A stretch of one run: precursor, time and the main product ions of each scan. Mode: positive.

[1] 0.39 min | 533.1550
s (over 40%): m/z 362.0973	353.0918	272.0641
m (10 to 40%): m/z 344.0849	281.0695	263.0597	200.0439	191.0385	182.0332
w (up to 10%): m/z 381.0687	364.0960	363.0991	363.0578	354.0883	333.0518	332.0862	323.0794	321.0496	279.0406	261.0272	251.0629	242.0589	209.0503	192.0415	173.0267	170.0339	127.0388	97.0281

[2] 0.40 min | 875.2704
s (over 40%): m/z 362.0963
m (10 to 40%): m/z 533.1555
w (up to 10%): m/z 534.1577	533.6562	364.0923	363.0994	353.0916	281.0682	272.0653

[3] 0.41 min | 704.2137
s (over 40%): m/z 365.1053
m (10 to 40%): m/z 362.0968	163.0602
w (up to 10%): m/z 366.1077	363.0992	353.0903	343.1244	325.1129	281.0698	272.0648	263.0579	204.0854	164.0639	145.0493

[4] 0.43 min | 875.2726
s (over 40%): m/z 362.0961
m (10 to 40%): m/z 533.1541
w (up to 10%): m/z 534.1554	533.6562	364.0919	363.0996	353.0930	281.0748	272.0661

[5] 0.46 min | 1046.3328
s (over 40%): m/z 362.0976
m (10 to 40%): m/z 533.6564	533.1550	365.1039
w (up to 10%): m/z 535.1530	534.6570	534.1612	366.1369	366.1110	364.0909	363.0999	360.1487	343.1228	325.1161	163.0606

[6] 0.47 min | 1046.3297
s (over 40%): m/z 533.1542	362.0966
m (10 to 40%): m/z 533.6542	365.1061
w (up to 10%): m/z 704.2073	535.1414	534.6582	534.1576	366.1082	364.1078	363.0988	360.1506	353.0913	343.1249	325.1122	204.0850	163.0601

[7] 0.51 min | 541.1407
s (over 40%): m/z 379.0320	277.0007
m (10 to 40%): m/z 397.0397	380.0337	365.1002	337.0238	321.0177	295.0089	289.0038	278.0050	127.0383
w (up to 10%): m/z 395.0504	307.0134	289.0553	280.0468	261.0276	253.0140	250.0407	234.9935	228.9803	223.9852	216.9786	199.0216	174.9696	163.0627	99.0564	97.0290	91.0365

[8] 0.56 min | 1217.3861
s (over 40%): m/z 533.1552	362.0962
m (10 to 40%): m/z 534.1582	533.6570	365.1063
w (up to 10%): m/z 877.3013	876.2934	705.2159	704.7089	704.2016	535.6501	535.1612	534.6627	512.2018	381.0820	369.0813	366.1130	364.0997	363.0998	361.1565	360.1484	343.1245	326.1126	325.1123	204.0875	184.0706	163.0596	145.0524

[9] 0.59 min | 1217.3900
s (over 40%): m/z 533.6552	533.1536	362.0970
m (10 to 40%): m/z 704.7187	704.2123	534.1594	365.1061	363.0974	163.0591
w (up to 10%): m/z 876.2988	707.2056	705.2181	535.1472	534.6562	483.1042	464.5241	435.1236	366.1490	366.1084	364.0936	361.9529	360.1602	354.0992	344.1241	343.1218	326.1257	325.1125	204.0862

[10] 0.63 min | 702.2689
s (over 40%): m/z 362.0969
m (10 to 40%): m/z 365.1045	353.0923	325.1138	272.0635	163.0597	145.0496
w (up to 10%): m/z 363.1003	354.0932	344.1236	344.0835	343.1206	326.1145	323.0736	321.0464	281.0702	263.0606	200.0419	191.0402	181.0710	164.0623	146.0491	128.0421	127.0394	91.0381	85.0293

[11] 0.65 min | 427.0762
s (over 40%): m/z 279.0400	261.0252
m (10 to 40%): m/z 321.0568	280.0435	272.0658	237.0316	189.0069	179.0214	171.0039	158.9947	112.9894
w (up to 10%): m/z 381.0680	363.7957	334.9946	297.0473	283.0400	255.0336	219.0347	219.0138	215.0085	207.0215	201.0747	201.0069	195.9852	191.0394	185.0198	177.0121	98.9713

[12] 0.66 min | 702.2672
s (over 40%): m/z 362.0967
m (10 to 40%): m/z 365.1054	353.0941	163.0601
w (up to 10%): m/z 363.1006	361.9917	360.1533	344.0816	343.1213	326.1337	325.1114	321.0461	281.0720	279.0385	272.0658	263.0615	261.0315	200.0403	191.0412	164.0627	145.0497	128.0391	127.0407	91.0387

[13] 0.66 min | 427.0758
s (over 40%): m/z 279.0370	261.0269
m (10 to 40%): m/z 321.0420	219.0139	207.0162	189.0084	185.0125	170.9973
w (up to 10%): m/z 314.1276	297.0544	272.0586	255.0353	253.0734	253.0148	240.1376	237.0287	195.0077	188.9775	182.0320	171.9967	170.0291	168.9998	167.0788	164.9516	149.0104	143.0046	136.0747	116.0703

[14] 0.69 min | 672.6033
s (over 40%): m/z 362.0980
m (10 to 40%): m/z 622.0300	363.1050	353.0863	344.0874	321.0499	293.0659	281.0721	279.0380	272.0693	263.0603	191.0399
w (up to 10%): m/z 564.0998	483.1081	473.5608	415.0198	383.0364	381.0748	365.1086	364.0979	332.0824	330.0393	302.0832	285.9646	261.0295	243.0007	200.0418	164.0260

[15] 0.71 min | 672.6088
s (over 40%): m/z 362.0959
m (10 to 40%): m/z 622.0331	365.1107	363.1003	353.0907	321.0515	281.0690	279.0359	273.0671	272.0642	263.0629	209.0506	200.0351	191.0376	182.0352
w (up to 10%): m/z 485.1320	483.1041	466.9343	423.0814	363.0607	350.3295	344.0832	332.0860	305.9971	251.0545	242.0540	221.0549	212.0060

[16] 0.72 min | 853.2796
s (over 40%): m/z 511.1613
m (10 to 40%): m/z 435.1397	366.1392	365.1033	204.0847
w (up to 10%): m/z 787.1867	684.1633	681.6658	672.1876	542.1172	512.1619	511.4059	511.2437	453.5482	441.0771	401.9682	382.0190	363.0439	362.0894	350.1476	337.0840	328.0411	301.9836	277.0028	231.0795	187.0869	186.0571	138.0528

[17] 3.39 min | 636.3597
s (over 40%): m/z 448.2315	420.7300	420.2302	294.1799	252.1113	208.1084	183.1486	110.0721
m (10 to 40%): m/z 627.8519	627.3513	589.3474	588.3516	560.3585	525.8016	519.2734	468.7584	421.2299	393.2155	392.2285	379.1741	365.2186	363.2063	322.1728	211.1436	209.0921	205.1201	181.0977	169.1322

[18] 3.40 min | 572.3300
s (over 40%): m/z 365.2056	211.1443	183.1496
m (10 to 40%): m/z 519.2650	478.3013	456.2767	448.2305	413.7322	365.7054	334.1894	308.1849	282.1809	252.1095	205.1186	184.1507	110.0704
w (up to 10%): m/z 520.2734	513.7914	470.2766	415.2507	414.2318	379.2302	379.1710	351.1782	308.6850	298.1753	265.1291	169.1345

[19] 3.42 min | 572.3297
s (over 40%): m/z 365.2043	211.1442	183.1488
m (10 to 40%): m/z 519.2705	478.3012	448.2327	413.7335	379.1695	365.7059	334.1879	308.1846	282.1812	252.1093	224.1141	205.1171	184.1535	110.0711
w (up to 10%): m/z 545.2844	456.2749	414.2318	405.2297	379.2301	308.6858	298.1769	294.1857	265.1287	212.1470	169.1353

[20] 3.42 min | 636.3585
s (over 40%): m/z 588.3525	448.2309	420.7294	420.2303	393.2176	252.1091	183.1494	110.0718
m (10 to 40%): m/z 627.8593	627.3555	589.3486	560.3530	511.8057	511.2975	468.7518	392.2296	379.1738	363.7073	363.2092	334.1888	322.1773	294.1832	211.1429	209.0920	208.1067	205.1187	181.0986	169.1348

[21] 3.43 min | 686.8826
s (over 40%): m/z 572.3290	448.2297	365.2068	252.1092	230.1140	211.1439	195.0767	183.1483	119.0823
m (10 to 40%): m/z 615.3635	587.3661	573.3372	572.8346	519.2658	478.2995	470.2733	456.7740	456.2747	420.2357	414.2326	413.7276	379.1741	365.7042	334.1855	282.1833	231.1173	205.1184	110.0716

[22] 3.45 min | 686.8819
s (over 40%): m/z 365.2041	282.1809	252.1087	230.1135	211.1433	195.0752	183.1494	119.0806
m (10 to 40%): m/z 666.3537	622.0302	615.3624	587.3680	572.8292	572.3279	519.2682	478.2986	470.2729	448.2326	415.2538	413.7335	379.1718	365.7110	334.1842	308.1855	212.1049	205.1195	202.1171	110.0723

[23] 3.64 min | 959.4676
s (over 40%): m/z 286.1761
m (10 to 40%): m/z 211.1448	183.1496
w (up to 10%): m/z 949.1949	858.9008	858.4001	800.3486	788.1368	784.6632	728.4000	723.5818	672.3362	614.3115	538.5153	428.1805	427.1896	385.2361	365.2021	287.1784	212.1487	200.0760	199.0749	197.1331	189.1256	189.0887	167.1084	143.1180	80.9649

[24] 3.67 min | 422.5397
s (over 40%): m/z 351.9639	149.0121	131.0013
m (10 to 40%): m/z 385.0631	373.1574	365.0995	328.9268	324.1042	319.9829	309.0018	304.9523	300.9555	292.9739	290.9828	269.9467	259.1798	253.9297	243.9767	238.9138	231.0626	227.1030	218.9877	189.0072	167.0275	156.9980	150.0227	98.9791	86.0988

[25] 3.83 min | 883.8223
s (over 40%): m/z 863.4785	862.4744	804.4345	753.4055	745.4070	730.4103	729.4021	615.3524	589.3210	577.3026	572.8318	572.3311	540.7948	456.2766	448.2284	426.2364	365.2032	298.1759	282.1823	280.1653	252.1069	227.1744	211.1429	205.1188	199.1801	197.1274	183.1472	169.1329

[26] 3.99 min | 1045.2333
s (over 40%): m/z 862.4737	785.4465	783.4070	782.9074	644.8379	598.3194	485.2350	426.2348	372.1501	280.1671	243.1107	169.1318
m (10 to 40%): m/z 995.5341	863.4799	784.9521	729.4048	701.3719	687.3804	666.3602	572.8241	448.2367	408.2251	325.1906	298.1756	282.1793	252.1074	197.1251	132.0766

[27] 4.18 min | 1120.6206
s (over 40%): m/z 1120.6333	1100.0978	896.4937	895.9936	862.4793	814.9677	814.4554	785.4398	784.9391	729.4034	711.3997	666.3516	598.3198	572.3165	485.2339	464.2241	426.2333	415.2550	408.2228	298.1714	252.1091	243.1102	227.1778	199.1810
m (10 to 40%): m/z 863.4837	758.4233	581.2993	280.1600

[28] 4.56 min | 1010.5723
s (over 40%): m/z 862.4761	729.4026	572.3340	509.3051	396.2259	325.1869	280.1649	197.1284	169.1351
m (10 to 40%): m/z 934.5117	863.4701	735.4694	679.4132	667.3767	622.3884	615.3639	456.2662	449.2349	448.2308	426.2318	365.2057	298.1738	252.1098	230.1158	205.1165	143.1164	136.0750	110.0699

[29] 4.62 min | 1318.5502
s (over 40%): m/z 1144.6555	1143.6511	468.2587	369.1921	354.1782	300.1709	226.1174
m (10 to 40%): m/z 956.0670	934.5184	933.5229	862.4784	785.4423	784.9335	729.4037	572.8265	572.3317	552.3182	486.2644	453.2478	426.2326	408.2247	387.2005	370.1910	282.1819	280.1634	272.1715	183.1496	169.1337

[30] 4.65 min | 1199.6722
s (over 40%): m/z 1144.6472	1143.6481	862.4761	784.9418	572.3345	426.2341	323.1701	282.1797	226.1196
m (10 to 40%): m/z 1145.6469	890.5101	890.0382	863.4734	785.4583	572.8313	453.2456	448.2296	354.1779	298.1778	280.1651	243.1432	230.1143	226.1571	205.1227	183.1494	169.1316	157.1358	136.0739

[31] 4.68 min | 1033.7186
s (over 40%): m/z 354.1764	323.1691	226.1177
m (10 to 40%): m/z 906.4883	905.4803	890.5155	890.0216	889.5190	813.4526	648.4489	604.3312	453.2390	448.2275	444.2446	415.2511	396.2135	355.1715	324.1731	282.1877	243.1440	233.1291	228.1291	205.1182	198.1248	185.1265	157.1353	136.0763	110.0738

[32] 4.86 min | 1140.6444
s (over 40%): m/z 624.3685	226.1197
m (10 to 40%): m/z 1051.6097	889.5095	697.3686	598.3181	511.2831	505.3173	473.7692	470.2449	453.2440	440.2519	436.2527	422.2441	355.2329	354.1776	327.1669	325.1889	323.1731	309.1536	286.1743	280.1681	227.1779	227.1209	211.1417	198.1253	197.1264	183.1520

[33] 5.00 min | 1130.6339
s (over 40%): m/z 458.2596	436.2543	226.1187
m (10 to 40%): m/z 894.5061	893.5204	893.4724	697.3623	668.3864	663.3729	599.3172	522.3075	511.2937	459.2667	453.2413	444.2485	441.2315	440.2471	408.2570	361.2089	327.1619	323.1774	227.1229	211.1467	198.1242	183.1465	115.0854	110.0747	101.0717

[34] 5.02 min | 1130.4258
s (over 40%): m/z 458.2593	436.2584	226.1200	183.1490
m (10 to 40%): m/z 893.5008	697.3771	691.4161	668.3969	625.3745	624.3723	598.2971	572.3409	511.2838	470.2405	453.2397	441.2477	440.2613	437.2594	366.1350	354.1746	327.1647	323.1703	268.1258	261.1261	227.1280	211.1440	144.0675	138.0522

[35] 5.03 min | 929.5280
s (over 40%): m/z 226.1195	211.1438	183.1482
m (10 to 40%): m/z 922.5046	698.3659	697.3735	604.3340	598.3049	578.3142	566.3201	550.2996	533.3032	466.2657	436.2500	396.2203	367.2343	354.1816	327.1646	323.1748	282.1807	268.1673	243.1442	227.1166	226.1557	198.1225	197.1250	169.1320	101.0711

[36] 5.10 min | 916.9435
s (over 40%): m/z 226.1187	183.1490
m (10 to 40%): m/z 753.4389	698.3657	697.3704	640.8835	640.3762	624.3715	598.3083	583.8419	511.2866	507.2228	470.2479	453.2462	440.2510	436.2549	354.1762	327.1677	323.1721	280.1651	257.1221	233.1285	212.1425	211.1435	198.1224	197.1284	169.1349	110.0718

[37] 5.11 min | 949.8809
s (over 40%): m/z 226.1211	211.1449	183.1500
m (10 to 40%): m/z 905.4924	776.4647	625.3735	624.3763	550.3359	533.2960	507.2228	470.2438	453.2503	436.2555	354.1747	339.2073	323.1732	309.1539	282.1842	261.1307	227.1016	217.1320	198.1234	169.1366	129.0995	110.0699	102.0585	101.0718	86.0957

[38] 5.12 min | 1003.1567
s (over 40%): m/z 226.1182	211.1456	183.1488
m (10 to 40%): m/z 784.9451	729.4146	721.4215	697.3764	666.3519	660.8799	624.3655	533.3056	511.2849	436.2553	410.2311	372.1525	354.1740	324.1830	323.1691	309.1557	245.1305	226.1557	217.1313	199.1076	169.1330	136.0741	120.0789	115.0880	110.0672

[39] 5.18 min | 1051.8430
s (over 40%): m/z 226.1190	211.1432	183.1487
m (10 to 40%): m/z 946.5342	862.4795	697.3695	624.3670	598.3019	525.3353	511.2867	507.2228	452.2812	438.3068	436.2568	354.1789	339.2021	327.1656	323.1718	310.2113	309.1588	261.1233	257.1253	226.1527	203.1203	198.1250	197.1286	169.1327	155.1174

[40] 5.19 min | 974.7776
s (over 40%): m/z 226.1185	211.1442	203.1206	183.1485
m (10 to 40%): m/z 723.4438	697.3785	624.3730	511.2842	453.2453	448.2274	438.3076	436.2564	354.1788	339.2033	327.1671	323.1735	309.1585	257.1273	245.1282	231.1151	230.1141	227.1198	217.1316	198.1236	197.1278	169.1325	155.1166	110.0705

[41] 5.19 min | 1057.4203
s (over 40%): m/z 323.1703	226.1169	211.1434	203.1233	183.1491
m (10 to 40%): m/z 889.5204	836.5288	697.3705	624.3658	598.3072	552.3096	453.2430	440.2532	437.2498	436.2598	354.1779	327.1669	325.1859	310.2118	309.1562	231.1166	226.1555	212.1463	198.1227	197.1282	155.1170	110.0702	101.0684

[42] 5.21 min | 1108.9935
s (over 40%): m/z 436.2574	226.1172
m (10 to 40%): m/z 1060.5968	729.4006	697.3688	640.4042	637.3494	624.3710	606.3566	604.3288	598.3232	511.2828	470.2435	453.2444	437.2504	354.1793	324.2257	323.1663	252.1131	242.1874	226.1551	211.1415	198.1238	197.1300	183.1471	169.1320	129.1016	86.1006

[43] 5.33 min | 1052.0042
s (over 40%): m/z 226.1179	211.1443	183.1498
m (10 to 40%): m/z 922.4988	873.5596	624.3751	598.3154	511.2863	470.2380	436.2508	422.2375	410.2445	354.1759	327.1672	323.1728	283.1398	282.1786	268.1670	243.1449	242.1477	231.1164	227.1167	217.1312	203.1212	198.1219	197.1255	169.1303	136.0754

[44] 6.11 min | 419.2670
s (over 40%): m/z 265.1312	247.1222
m (10 to 40%): m/z 266.1376	229.1110	211.1006
w (up to 10%): m/z 419.2628	383.2432	283.1421	267.1315	248.1250	230.1146

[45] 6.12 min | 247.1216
s (over 40%): m/z 247.1226	229.1102	211.1045
m (10 to 40%): m/z 230.1124	195.1235	151.0271	149.0067
w (up to 10%): m/z 207.1434	206.9754	203.1083	197.0681	193.0760	181.0529	178.0984	167.0048	163.0222	159.0298	146.9932	133.0646	124.0850	110.9734

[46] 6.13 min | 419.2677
s (over 40%): m/z 265.1323	247.1207
m (10 to 40%): m/z 283.1428	266.1357	229.1112
w (up to 10%): m/z 419.2732	409.1878	401.2570	308.9612	288.1476	284.1595	267.1360	265.0694	252.0168	249.1245	248.1250	247.1969	230.1212	229.1798	211.1008	175.0629	115.0019

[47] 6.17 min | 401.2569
s (over 40%): m/z 265.1321	247.1233
m (10 to 40%): m/z 229.1082	211.0973
w (up to 10%): m/z 360.0121	357.2419	347.0253	323.1178	301.1883	283.1501	266.1295	265.1751	249.1533	248.1311	246.9878	242.9315	233.9739	231.1409	218.0281	189.0234	187.0301	167.9627	166.9590	163.0052	152.0266	150.0118	148.9676	133.9803

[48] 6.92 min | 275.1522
s (over 40%): m/z 275.1540
m (10 to 40%): m/z 257.1430	239.1339
w (up to 10%): m/z 273.1760	265.1219	259.1655	259.1450	258.1441	254.1834	240.1691	240.1369	237.1016	207.1145	177.0417	155.9783	155.0405	149.0088	146.9988	145.0136	136.9365	109.0632

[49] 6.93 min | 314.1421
s (over 40%): m/z 275.1533
m (10 to 40%): m/z 293.1650	276.1549	271.0961	257.1398	239.1287
w (up to 10%): m/z 311.1683	309.1358	299.1672	294.1651	277.1800	269.0776	258.1442	256.1085	255.1043	245.1492	240.1390	231.0923	229.0510	219.1699	179.0518	151.0210	150.9863	149.0590	143.1126	116.9843	116.9659	112.9691

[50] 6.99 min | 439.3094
s (over 40%): m/z 275.1532
m (10 to 40%): m/z 293.1635	257.1426
w (up to 10%): m/z 419.1680	312.1736	311.1729	295.1801	294.1646	277.1554	276.1563	269.2220	258.1441	240.1351	239.1311	201.1861	146.9953	89.0613

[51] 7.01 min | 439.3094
s (over 40%): m/z 275.1530
m (10 to 40%): m/z 293.1649	257.1417	239.1319
w (up to 10%): m/z 437.1870	401.4828	384.1585	379.0739	311.1729	294.1696	292.1297	286.0693	277.1550	276.1553	275.3247	275.2559	273.1259	261.1502	258.1505	243.1354	240.1317	219.1944	141.0692	139.0378	136.0691	131.9738	96.9944	81.0713

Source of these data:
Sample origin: Homo sapiens
Acquired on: maXis
Sample: method: positive ESI, C18 RP-UPLC, maXis Impact, 5 uL injection; material: breast milk; clinical group: healthy; extract: methanol-water (4:1)
